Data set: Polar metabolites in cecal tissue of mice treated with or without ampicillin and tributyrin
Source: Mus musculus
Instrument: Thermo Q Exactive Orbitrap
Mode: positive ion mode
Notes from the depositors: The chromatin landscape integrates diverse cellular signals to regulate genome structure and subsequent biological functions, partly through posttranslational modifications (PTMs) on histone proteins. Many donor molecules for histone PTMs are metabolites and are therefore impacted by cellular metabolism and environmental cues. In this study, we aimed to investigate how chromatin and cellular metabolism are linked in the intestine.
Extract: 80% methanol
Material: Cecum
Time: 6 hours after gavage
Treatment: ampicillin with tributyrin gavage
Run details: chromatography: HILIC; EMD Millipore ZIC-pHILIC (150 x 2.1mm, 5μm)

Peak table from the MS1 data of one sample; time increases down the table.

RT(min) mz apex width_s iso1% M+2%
8.30 146.980 9.1e4 11 - -
8.31 461.254 8.5e4 21 - -
8.33 100.076 6.8e5 149 - -
8.33 72.975 5.9e5 13 - -
8.33 307.151 2.8e5 25 - -
8.33 137.098 1.9e5 11 - -
8.33 311.040 1.8e5 13 - -
8.33 236.150 1.1e5 17 - -
8.33 67.029 1.0e5 17 - -
8.33 276.108 9.9e4 13 - -
8.33 278.223 9.1e4 15 - -
8.33 196.097 7.6e4 34 - -
8.33 326.145 7.1e4 11 - -
8.37 182.104 3.5e5 17 - -
8.37 217.118 2.3e5 25 - -
8.37 55.029 1.8e5 8 - -
8.37 274.081 1.7e5 15 - -
8.37 112.087 1.7e5 91 - -
8.37 274.140 1.3e5 15 - -
8.37 200.092 1.2e5 17 - -
8.37 60.081 1.1e5 34 - -
8.37 224.114 8.3e4 9 - -
8.37 780.389 4.3e5 25 41 11
8.40 178.072 5.6e5 17 - -
8.40 83.060 4.2e5 95 - -
8.40 218.102 2.5e5 28 - -
8.40 189.123 2.4e5 21 - -
8.40 226.119 2.2e5 17 - -
8.40 200.054 1.9e5 19 - -
8.40 154.061 1.8e5 19 - -
8.40 169.061 1.6e5 25 - -
8.40 72.081 1.4e5 398 - -
8.40 154.072 1.3e5 19 - -
8.40 269.161 1.2e5 28 - -
8.40 259.075 9.0e4 9 - -
8.40 248.059 8.0e4 8 - -
8.40 611.267 5.8e5 17 29 8
8.40 531.310 2.2e5 15 30 -
8.43 90.055 6.7e5 46 - -
8.43 194.118 2.4e5 55 - -
